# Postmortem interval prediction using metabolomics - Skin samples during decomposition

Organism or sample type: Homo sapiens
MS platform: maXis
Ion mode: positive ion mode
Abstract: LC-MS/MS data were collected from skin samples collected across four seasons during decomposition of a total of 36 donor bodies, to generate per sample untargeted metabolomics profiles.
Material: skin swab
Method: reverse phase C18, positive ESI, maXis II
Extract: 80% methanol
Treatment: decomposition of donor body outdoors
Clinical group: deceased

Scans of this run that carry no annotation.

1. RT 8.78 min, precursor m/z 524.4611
strong (>30%): 224.2010 225.2063 242.2103 251.1977 260.2042 508.4158 524.4565
medium (5-30%): 93.0671 138.1000 144.0967 172.1345 173.1336 184.1193 243.1677 258.1535 506.4204 506.4649 521.3658

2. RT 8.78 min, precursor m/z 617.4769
strong (>30%): 321.2798 337.2730 615.4309 615.4754 617.4762
medium (5-30%): 109.0950 171.1010 261.2158 277.2238 319.2400 321.2354 335.2213 335.2591 339.2786 531.3727 599.5024 601.3892 601.4515

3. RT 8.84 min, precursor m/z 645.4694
strong (>30%): 645.4763
medium (5-30%): 151.0965 151.1083 321.2726 335.2008 347.1848 365.3108 407.2425 477.3566 557.3320 557.3694 558.3986 559.3792 587.4694 627.4515 628.4892 629.4410 643.4600

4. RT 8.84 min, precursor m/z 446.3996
strong (>30%): 164.1430 446.3989
medium (5-30%): 105.0700 165.0432 165.0947 185.1367 189.1227 189.1401 190.1613 200.1251 203.1520 219.1518 231.1250 340.2881 362.2827 369.2371 409.3530 428.3651

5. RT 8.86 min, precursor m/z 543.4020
strong (>30%): 543.3969
medium (5-30%): 135.1106 153.0958 159.1201 165.0548 244.1619 246.1227 263.1561 327.2204 382.2937
weak (<5%): 223.1303 259.1361 277.1623 291.1900 299.2128 317.2090 340.2197 340.2568

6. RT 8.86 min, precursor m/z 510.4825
strong (>30%): 210.1863 228.1935 228.2317 492.4208 492.4673
medium (5-30%): 96.0874 98.0590 177.1241 181.1587 208.1599 229.2456 244.1724 246.1988 256.2563 278.2170 283.2752 492.5077 493.4184

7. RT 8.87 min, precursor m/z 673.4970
strong (>30%): 673.4945
medium (5-30%): 181.0954 231.0694 259.1757 335.2281 391.2462 417.2232 671.4828
weak (<5%): 95.0419 122.0962 134.0643 196.2505 198.1566 337.2251 373.3553 377.3329 393.3016 467.3002

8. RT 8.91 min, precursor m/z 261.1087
strong (>30%): 136.1073 173.1184 186.1711 194.8917

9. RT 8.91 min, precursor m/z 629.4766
strong (>30%): 629.4698
medium (5-30%): 163.0552 177.0939 213.1832 227.1726 235.1591 241.1651 277.2164 279.2083 311.2531 319.2060 325.1917 333.2330 339.2784 367.3552 627.4358 627.4811 627.5505

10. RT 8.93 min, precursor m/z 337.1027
strong (>30%): 337.1029
weak (<5%): 149.0919 178.1681 181.1600 226.2204 263.2285 319.2524 321.1084 321.3109 335.1054 335.1810 335.3033

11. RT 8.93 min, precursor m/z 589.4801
strong (>30%): 335.2631 589.4738
medium (5-30%): 89.0646 161.1307 192.1366 259.1804 260.2089 261.2278 266.2806 287.2378 307.1911 311.2636 353.2471 399.3582 571.4564 572.4361 586.3739 587.4514

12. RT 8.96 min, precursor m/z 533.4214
strong (>30%): 533.4216
medium (5-30%): 93.0765 95.0899 97.0648 98.0756 135.1198 177.1150 205.1242 218.2032 237.2207 251.1623 252.1493 273.1790 277.2145 282.2847 306.2631 402.3660 531.3663

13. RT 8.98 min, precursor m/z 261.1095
strong (>30%): 261.1096
medium (5-30%): 244.1179

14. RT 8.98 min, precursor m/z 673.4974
strong (>30%): 671.4951 673.5029
medium (5-30%): 116.0778 160.0897 163.1173 174.1284 189.1020 189.1229 246.1628 275.2130 279.2155 335.2322 339.2885 369.2532 380.3171 401.2173 521.4081 585.3807

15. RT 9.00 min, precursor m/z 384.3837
strong (>30%): 121.1005 139.1420 144.0693 149.1329 192.1846 213.1175 268.3047 331.3475 366.2914 366.3124 366.3414 368.3024 382.3436

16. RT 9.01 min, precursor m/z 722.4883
strong (>30%): 439.1987 495.2628 663.4548 664.4597
medium (5-30%): 327.0807 383.1391 439.1412 440.2030 495.1679 496.2723 551.3261 552.3308 607.4025 608.3895 663.3454 664.3278 665.4785 685.4403

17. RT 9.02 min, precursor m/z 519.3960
strong (>30%): 519.4036
medium (5-30%): 97.0994 100.0683 105.0683 120.0372 125.0958 159.1051 193.1865 236.1373 236.1705 236.1976 238.1581 238.1870 239.1656 324.2977 486.3711 517.3685 517.4351

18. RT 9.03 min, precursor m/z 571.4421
strong (>30%): 317.2088
medium (5-30%): 161.1336 173.1208 235.0517 248.1754 248.2041 261.1025 277.1989 283.2639 292.2328 320.2277 335.2061 454.3990 568.4495 568.4894 569.4120 569.4501 569.5018

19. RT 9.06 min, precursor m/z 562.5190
strong (>30%): 263.2361 280.2534 282.2356 311.2628 544.4994 559.4604 562.5154
medium (5-30%): 91.0478 93.0676 155.9720 211.1633 243.2209 259.1358 265.1729 282.2770 297.2643 298.2717 313.2669

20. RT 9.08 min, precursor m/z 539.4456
strong (>30%): 179.1430 197.1531 215.1597 479.4021
medium (5-30%): 110.1049 117.0587 123.1122 162.1355 194.1651 252.2616 265.1259 279.2329 283.2512 298.2548 480.4160 523.4260 536.5048 537.5372

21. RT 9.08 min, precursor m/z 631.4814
strong (>30%): 157.1021 179.1463 206.1583 277.1923 277.2208 325.1954 337.2611 367.3606 613.4811 614.4630 628.4464 629.4858
medium (5-30%): 117.0947 194.1261 350.2198 610.5117 628.4877 629.4323

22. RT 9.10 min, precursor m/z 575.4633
strong (>30%): 99.0813 173.1148 189.1115 195.1399 263.2337 277.2165 295.2277 319.2207 403.3629 439.3067 457.3487 475.3778 557.3940 557.4435 572.4791 573.4415 573.4954 575.4595

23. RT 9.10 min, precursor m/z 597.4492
strong (>30%): 317.2092 597.4507
medium (5-30%): 167.1042 171.1060 180.1069 184.1047 186.0804 242.2170 248.1316 254.2118 311.2016 312.2135 313.2115 317.1702 319.2005 594.4626 595.4337 595.5220

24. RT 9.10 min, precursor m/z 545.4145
strong (>30%): 545.4156
medium (5-30%): 97.0711 159.1259 163.0657 233.1671 240.2733 245.2287 254.2439 259.1732 263.2058 270.2673 277.2142 420.2968 524.5317 525.5224 542.4698 542.5163 543.5040

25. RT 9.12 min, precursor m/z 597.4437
strong (>30%): 153.0797 159.1322 179.1092 215.1732 255.2253 269.2469 279.2336 280.2240 294.1396 297.2484 309.1668 317.1663 317.2076 318.2087 323.2904 393.2956 423.3683 479.3499

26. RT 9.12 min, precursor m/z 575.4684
strong (>30%): 573.4459
medium (5-30%): 173.1198 177.1320 178.0684 179.1425 180.1472 189.1098 215.1785 219.1754 223.1729 227.1265 245.2285 277.2113 278.2259 291.1959 295.2294 319.2266 386.3071

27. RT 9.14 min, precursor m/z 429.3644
strong (>30%): 429.3655
medium (5-30%): 165.0897 166.0943 177.0931 201.1261 203.1317 219.1396 261.1748 317.2387
weak (<5%): 164.1592 177.1278 187.1497 207.0955 233.1459 288.1997 331.2399 412.3139 413.3619

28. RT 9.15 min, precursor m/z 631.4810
strong (>30%): 629.4664 631.4899
medium (5-30%): 109.1049 213.0813 227.1187 231.2040 277.2202 293.1826 313.2761 321.2796 333.2358 337.2708 351.2559 501.3938 613.4951 615.5125 616.5035 628.5248

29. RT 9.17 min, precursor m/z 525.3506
strong (>30%): 109.0995 137.0946 147.1208 149.1351 167.1120 177.1262 224.1990 225.2036 239.2437 240.1687 250.1500 267.1549 278.2790 279.2291 399.3255 405.3323 488.3558 506.4527

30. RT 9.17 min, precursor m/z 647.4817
strong (>30%): 95.0773 102.0633 123.1108 173.1128 337.1046 339.2759 559.3839 629.4933 645.5030 647.4887
medium (5-30%): 110.0158 161.1085 176.1326 295.2569 335.2102 391.2456 463.3713 631.6475

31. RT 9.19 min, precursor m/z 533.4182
strong (>30%): 321.2814 533.4131
medium (5-30%): 95.0842 105.0756 109.1040 147.0694 179.1842 209.0767 213.1500 218.1952 253.1814 254.1909 271.2460 282.2782 321.2461 427.2978 516.2640 531.4144

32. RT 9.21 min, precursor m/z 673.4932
strong (>30%): 171.0996 283.2643 361.1836 374.2686 391.2392 392.2487 434.2944 533.3357 585.4067 586.4188 615.4868 671.4361 671.5021
medium (5-30%): 211.0537 251.1302 305.2490 410.2655 431.2659

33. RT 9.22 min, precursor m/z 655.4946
strong (>30%): 655.4995
medium (5-30%): 161.1308 173.1555 222.1402 229.1499 259.0923 337.0996 337.2657 338.1119 339.1127 340.2894 351.2544 355.2835 381.3119 505.4108 636.4606 652.5580 653.5255

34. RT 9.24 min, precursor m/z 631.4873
strong (>30%): 629.4727 631.4919
medium (5-30%): 177.1626 179.0989 277.2198 321.2782 323.2462 339.2794 438.3260 509.3837 613.4721 614.5167
weak (<5%): 121.1004 151.0986 200.1405 273.1729 392.3576 617.5053

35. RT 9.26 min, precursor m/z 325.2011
strong (>30%): 248.1797 268.1404 279.2387 282.9971 306.2032 307.2580 323.2653

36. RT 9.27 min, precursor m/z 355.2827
strong (>30%): 355.2796
medium (5-30%): 159.0867 169.1484 207.1453 222.0138 222.0586 317.1820 353.2646 353.2912 353.3595

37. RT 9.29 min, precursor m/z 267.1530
strong (>30%): 145.1113 149.0590 208.0836 233.1254 233.1941 249.1430 251.1954

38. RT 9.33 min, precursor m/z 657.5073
strong (>30%): 657.5022
medium (5-30%): 106.0566 145.0706 183.1390 221.0917 277.2265 308.2625 320.2267 336.2182 353.2699 375.2491 396.2641 399.2553 485.3709 637.5020 654.5592 655.4191 655.5007

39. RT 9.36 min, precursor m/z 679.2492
strong (>30%): 337.1023 365.1356 677.5040
medium (5-30%): 113.0618 163.1079 241.2140 279.2365 283.2693 336.2612 337.1799 366.0866 366.1415 366.2719 367.1249 658.5327 676.4764 676.5229 676.5613

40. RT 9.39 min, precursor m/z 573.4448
strong (>30%): 317.2094 573.4404
medium (5-30%): 97.1014 189.1032 195.1394 277.1834 277.2133 295.2310 318.1963 319.2006 349.3332 412.3640
weak (<5%): 95.0885 161.1262 308.2423 365.1342 411.3754 557.4858

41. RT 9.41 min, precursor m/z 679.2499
strong (>30%): 337.1032 365.0748 365.1364
medium (5-30%): 95.0876 125.0787 303.2297 339.2609 341.1631 342.0873 364.9750 366.1361 516.4551 633.4916 661.4698 676.4627 676.5157 677.3769 677.5232

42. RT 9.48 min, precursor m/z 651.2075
strong (>30%): 337.1052
medium (5-30%): 187.1534 264.1413 323.2956 337.0373 338.0907 339.2801 350.2944 367.2605 371.2657 422.3203 578.4993 634.5771 648.4439 649.5076 649.5684
weak (<5%): 161.1382 199.1320

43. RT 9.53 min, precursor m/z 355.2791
strong (>30%): 355.2834
medium (5-30%): 337.2502 353.1991 353.2468

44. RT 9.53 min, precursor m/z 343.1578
strong (>30%): 105.0304 163.0774
medium (5-30%): 164.0792 227.0837 341.1734 341.2650

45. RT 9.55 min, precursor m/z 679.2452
strong (>30%): 337.1057 365.1310
medium (5-30%): 99.0741 137.1171 241.1394 309.3004 314.2795 337.0465 338.1093 366.1401 367.1411 399.2820 658.6104 676.4955 676.5859 677.5128
weak (<5%): 243.1378 429.0585

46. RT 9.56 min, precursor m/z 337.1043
strong (>30%): 337.1074
weak (<5%): 267.1435 289.7361 321.3104 334.6691 335.1728 335.3427

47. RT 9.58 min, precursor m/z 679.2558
strong (>30%): 337.1035 365.1320
medium (5-30%): 111.1150 283.2563 283.2759 284.2362 338.1034 366.0508 366.1313 366.2039 367.0826 367.1419 368.1499 394.3604 676.4601
weak (<5%): 283.2060 399.2137 676.6113

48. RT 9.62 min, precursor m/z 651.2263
strong (>30%): 337.1106
medium (5-30%): 123.0948 123.1199 135.1203 156.1786 173.0675 175.1496 229.1574 323.2946 336.9940 338.0683 338.1097 339.1113 339.2859 353.2701 371.2083 395.2366 630.5110

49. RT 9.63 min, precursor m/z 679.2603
strong (>30%): 337.1047 365.1337 366.1378
medium (5-30%): 227.1478 229.1421 268.1371 283.2680 284.2011 296.0743 338.1051 367.1487 391.3232 395.3090 412.3454 465.3924 660.5798 677.5238 677.5630

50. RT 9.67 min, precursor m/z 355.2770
strong (>30%): 355.2784
medium (5-30%): 176.9798 279.1756 333.8918
weak (<5%): 201.1186 294.2060

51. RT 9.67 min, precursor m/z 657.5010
strong (>30%): 657.4977
medium (5-30%): 149.1349 171.0662 219.1703 247.1837 254.1830 283.2576 294.2385 297.2212 319.1321 319.1971 319.2528 320.2397 375.2559 415.2435 655.3857 655.4480 655.5023

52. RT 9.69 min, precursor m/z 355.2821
strong (>30%): 106.0444 238.1130 280.1311 330.0650 335.2085 353.2349 353.2615

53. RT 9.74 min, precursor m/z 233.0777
strong (>30%): 233.0776
weak (<5%): 148.0196 166.1091

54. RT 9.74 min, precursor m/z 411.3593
strong (>30%): 411.3565
medium (5-30%): 98.1054 161.1248 178.1605 229.1499 354.2237 409.2574
weak (<5%): 291.1238 395.3634

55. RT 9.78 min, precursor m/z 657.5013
strong (>30%): 569.4189 570.4253 657.4974
medium (5-30%): 81.0302 127.1139 165.0555 251.1573 309.2401 309.2822 327.2296 404.2820 474.3276 487.3996 569.3453 570.3929 621.4504 639.4908 655.5081

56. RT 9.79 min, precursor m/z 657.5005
strong (>30%): 309.2768 417.2999 569.3285 569.4164 570.4239 639.4912 640.5026
medium (5-30%): 212.1612 249.1246 307.1848 339.2927 435.1211 473.3765 517.3990 572.4518 573.0189 618.4697 621.4326

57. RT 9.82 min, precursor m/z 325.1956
strong (>30%): 230.8503 233.8940 261.8905 323.2923

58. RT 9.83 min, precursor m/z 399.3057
strong (>30%): 121.0933 163.0716 190.9029 337.1093 341.1670 383.2422

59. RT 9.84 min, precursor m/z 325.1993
strong (>30%): 325.1953
medium (5-30%): 99.0341 116.0674 202.1717 217.1454 233.8941 261.8889 269.1118 320.6710
weak (<5%): 323.1270 323.3012

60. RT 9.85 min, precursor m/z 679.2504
strong (>30%): 337.1040 365.1368 366.1387
medium (5-30%): 243.1013 338.1049
weak (<5%): 97.1009 135.0773 251.1577 256.1856 335.2399 339.0960 352.2489 365.0383 532.4287 533.3824 555.2953 664.6251 677.5408
